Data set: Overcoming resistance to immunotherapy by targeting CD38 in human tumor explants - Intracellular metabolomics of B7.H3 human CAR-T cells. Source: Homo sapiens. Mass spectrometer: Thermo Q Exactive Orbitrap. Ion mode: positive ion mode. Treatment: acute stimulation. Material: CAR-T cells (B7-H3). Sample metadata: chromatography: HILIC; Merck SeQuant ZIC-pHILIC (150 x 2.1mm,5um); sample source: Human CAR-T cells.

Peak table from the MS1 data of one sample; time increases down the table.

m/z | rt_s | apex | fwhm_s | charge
242.066 | 510 | 2.4e5 | 28 | -
315.082 | 510 | 2.4e5 | 27 | -
176.092 | 512 | 1.7e6 | 25 | -
328.078 | 512 | 1.3e6 | 10 | 1
226.071 | 512 | 9.2e5 | 9 | -
302.098 | 512 | 8.5e5 | 14 | -
128.034 | 512 | 7.8e5 | 33 | -
305.098 | 512 | 6.1e5 | 17 | -
258.061 | 512 | 5.5e5 | 13 | -
208.082 | 512 | 4.4e5 | 10 | -
410.084 | 512 | 4.3e5 | 8 | -
125.035 | 512 | 3.9e5 | 10 | -
262.129 | 512 | 3.2e5 | 12 | -
138.055 | 512 | 3.1e5 | 16 | -
136.062 | 512 | 2.9e5 | 88 | -
273.072 | 512 | 2.8e5 | 31 | -
388.105 | 512 | 2.5e5 | 7 | -
289.103 | 512 | 2.4e5 | 43 | -
215.067 | 513 | 1.6e6 | 8 | -
172.061 | 513 | 1.4e6 | 16 | -
282.118 | 513 | 1.3e6 | 9 | -
153.066 | 513 | 7.6e5 | 15 | -
264.108 | 513 | 6.9e5 | 9 | -
292.114 | 513 | 6.3e5 | 13 | -
243.098 | 513 | 6.3e5 | 10 | -
261.072 | 513 | 5.8e5 | 15 | -
285.072 | 513 | 4.9e5 | 21 | -
200.056 | 513 | 4.8e5 | 25 | -
280.102 | 513 | 3.9e5 | 43 | -
213.095 | 513 | 3.8e5 | 28 | -
313.176 | 513 | 3.4e5 | 20 | -
386.120 | 513 | 3.3e5 | 28 | -
303.130 | 513 | 2.5e5 | 18 | -
295.140 | 513 | 2.5e5 | 71 | -
154.061 | 513 | 2.4e5 | 14 | -
357.141 | 514 | 1.2e6 | 29 | -
278.087 | 514 | 6.1e5 | 24 | -
218.066 | 514 | 5.7e5 | 21 | -
146.045 | 514 | 5.2e5 | 18 | -
276.072 | 514 | 4.3e5 | 27 | -
214.033 | 514 | 4.0e5 | 52 | -
164.056 | 514 | 3.9e5 | 21 | -
195.062 | 514 | 3.4e5 | 17 | -
231.050 | 514 | 2.8e5 | 13 | -
121.040 | 514 | 2.8e5 | 7 | -
188.056 | 514 | 2.6e5 | 20 | -
162.040 | 514 | 2.6e5 | 14 | -
172.024 | 514 | 2.4e5 | 13 | -
160.024 | 514 | 2.4e5 | 14 | -
400.245 | 514 | 2.4e5 | 76 | -
258.045 | 515 | 2.0e6 | 7 | -
109.076 | 515 | 1.8e6 | 17 | -
174.040 | 515 | 1.5e6 | 17 | -
195.077 | 515 | 1.2e6 | 15 | -
147.077 | 515 | 1.1e6 | 23 | -
235.030 | 515 | 1.1e6 | 14 | -
307.066 | 515 | 6.7e5 | 20 | -
336.022 | 515 | 6.0e5 | 7 | -
232.043 | 515 | 5.9e5 | 15 | -
263.000 | 515 | 5.5e5 | 14 | -
192.087 | 515 | 5.1e5 | 13 | -
140.034 | 515 | 4.6e5 | 10 | -
257.049 | 515 | 4.1e5 | 6 | -
166.084 | 515 | 4.1e5 | 20 | -
346.125 | 515 | 4.1e5 | 20 | -
126.103 | 515 | 4.0e5 | 18 | -
289.055 | 515 | 3.7e5 | 22 | -
348.055 | 515 | 3.7e5 | 8 | -
303.069 | 515 | 3.6e5 | 16 | -
209.077 | 515 | 3.5e5 | 21 | -
201.040 | 515 | 3.3e5 | 13 | -
364.017 | 515 | 3.1e5 | 9 | -
342.120 | 515 | 2.9e5 | 8 | -
154.086 | 515 | 2.8e5 | 33 | -
276.196 | 515 | 2.7e5 | 71 | -
246.061 | 515 | 2.7e5 | 22 | -
261.061 | 515 | 2.6e5 | 20 | -
204.051 | 515 | 2.4e5 | 12 | -
148.061 | 516 | 1.5e6 | 30 | -
341.059 | 516 | 4.2e5 | 10 | -
243.048 | 516 | 3.9e5 | 12 | -
219.050 | 516 | 2.9e5 | 14 | -
147.040 | 517 | 7.1e5 | 9 | -
236.014 | 517 | 5.4e5 | 14 | -
304.067 | 517 | 4.1e5 | 17 | -
298.113 | 517 | 2.4e5 | 10 | -
162.076 | 519 | 1.7e6 | 22 | -
269.061 | 519 | 7.2e5 | 21 | -
238.092 | 519 | 7.0e5 | 14 | -
338.342 | 519 | 4.8e5 | 16 | -
314.085 | 519 | 3.6e5 | 12 | -
294.119 | 519 | 3.0e5 | 13 | -
251.004 | 519 | 2.6e5 | 14 | -
324.093 | 519 | 2.4e5 | 15 | -
263.087 | 520 | 1.6e6 | 14 | 1
203.055 | 520 | 9.4e5 | 10 | -
307.026 | 520 | 8.7e5 | 12 | -
143.034 | 520 | 8.7e5 | 14 | -
320.081 | 520 | 6.1e5 | 14 | -
110.024 | 520 | 6.0e5 | 21 | -
306.082 | 520 | 5.2e5 | 13 | -
322.077 | 520 | 4.7e5 | 24 | -
294.082 | 520 | 4.2e5 | 18 | -
323.071 | 520 | 3.8e5 | 9 | -
221.066 | 520 | 3.6e5 | 13 | -
306.030 | 520 | 2.7e5 | 13 | -
279.119 | 520 | 2.5e5 | 36 | -
201.087 | 521 | 2.3e6 | 13 | 1
147.029 | 521 | 1.5e6 | 9 | -
189.985 | 521 | 5.3e5 | 9 | -
352.105 | 521 | 3.1e5 | 6 | -
191.084 | 521 | 2.9e5 | 16 | -
165.093 | 521 | 2.8e5 | 13 | -
191.103 | 521 | 2.6e5 | 14 | -
274.092 | 522 | 2.0e6 | 12 | 1
301.075 | 522 | 9.2e5 | 15 | -
129.018 | 522 | 4.8e5 | 9 | -
380.048 | 522 | 4.2e5 | 12 | -
236.077 | 522 | 3.7e5 | 18 | -
452.045 | 522 | 2.9e5 | 10 | -
177.044 | 523 | 1.5e6 | 15 | -
198.098 | 523 | 1.3e6 | 14 | -
495.063 | 523 | 1.1e6 | 14 | -
450.048 | 523 | 9.5e5 | 15 | -
660.064 | 523 | 7.6e5 | 14 | -
658.067 | 523 | 6.7e5 | 13 | -
190.035 | 523 | 4.1e5 | 18 | -
210.061 | 523 | 3.4e5 | 16 | -
85.029 | 523 | 3.1e5 | 15 | -
397.044 | 523 | 3.0e5 | 13 | -
208.045 | 523 | 2.9e5 | 15 | -
203.054 | 524 | 2.0e6 | 14 | -
80.948 | 524 | 1.2e6 | 7 | -
716.025 | 524 | 6.7e5 | 9 | -
718.023 | 524 | 6.4e5 | 18 | -
720.019 | 524 | 5.4e5 | 17 | -
82.945 | 524 | 4.2e5 | 6 | -
722.017 | 524 | 3.6e5 | 7 | -
130.050 | 524 | 3.5e5 | 62 | -
343.006 | 524 | 3.4e5 | 8 | -
714.029 | 524 | 2.7e5 | 14 | -
336.053 | 525 | 2.0e6 | 15 | -
707.076 | 525 | 1.7e6 | 15 | -
342.044 | 525 | 1.4e6 | 14 | -
721.056 | 525 | 1.1e6 | 13 | -
283.050 | 525 | 1.1e6 | 15 | -
389.057 | 525 | 6.7e5 | 13 | -
181.038 | 525 | 5.1e5 | 14 | -
79.007 | 525 | 4.7e5 | 13 | -
79.228 | 525 | 3.8e5 | 13 | -
79.006 | 525 | 3.5e5 | 12 | -
445.054 | 525 | 2.4e5 | 9 | -
285.047 | 527 | 2.0e6 | 14 | -
391.054 | 527 | 1.5e6 | 15 | -
393.051 | 527 | 1.5e6 | 13 | -
503.052 | 527 | 1.5e6 | 14 | -
179.041 | 527 | 1.5e6 | 15 | -
287.044 | 527 | 1.4e6 | 13 | -
605.064 | 527 | 9.4e5 | 13 | 1
552.061 | 527 | 8.6e5 | 12 | -
395.048 | 527 | 8.4e5 | 15 | -
554.057 | 527 | 7.8e5 | 12 | 1
603.066 | 527 | 6.5e5 | 12 | -
609.058 | 527 | 6.1e5 | 12 | -
505.049 | 527 | 6.0e5 | 12 | -
550.064 | 527 | 5.4e5 | 13 | 1
662.061 | 527 | 5.4e5 | 13 | -
553.060 | 527 | 5.3e5 | 8 | -
79.229 | 527 | 5.2e5 | 14 | -
289.041 | 527 | 4.8e5 | 12 | -
656.070 | 527 | 4.0e5 | 13 | -
79.451 | 527 | 4.0e5 | 14 | -
344.041 | 527 | 3.5e5 | 12 | -
79.450 | 527 | 3.0e5 | 14 | -
723.052 | 527 | 2.9e5 | 10 | -
79.673 | 527 | 2.4e5 | 12 | -
292.103 | 528 | 5.8e5 | 9 | -
144.066 | 528 | 3.8e5 | 24 | -
129.102 | 528 | 3.1e5 | 10 | -
230.047 | 528 | 2.4e5 | 13 | -
310.113 | 529 | 1.2e6 | 8 | -
245.077 | 529 | 6.1e5 | 9 | -
165.081 | 529 | 5.5e5 | 13 | -
86.096 | 529 | 3.4e5 | 7 | -
102.055 | 530 | 2.2e6 | 10 | -
78.067 | 530 | 1.9e6 | 7 | -
74.060 | 530 | 1.1e6 | 8 | -
293.098 | 530 | 8.0e5 | 8 | -
197.056 | 530 | 6.0e5 | 8 | -
124.073 | 530 | 5.2e5 | 9 | -
549.138 | 531 | 2.4e6 | 5 | -
244.093 | 531 | 2.1e6 | 13 | -
215.066 | 531 | 2.0e6 | 8 | -
388.080 | 531 | 2.0e6 | 6 | -
422.051 | 531 | 1.9e6 | 5 | -
518.040 | 531 | 1.9e6 | 5 | -
305.085 | 531 | 1.7e6 | 6 | -
292.156 | 531 | 1.6e6 | 6 | -
414.065 | 531 | 1.4e6 | 6 | -
98.984 | 531 | 1.0e6 | 5 | -
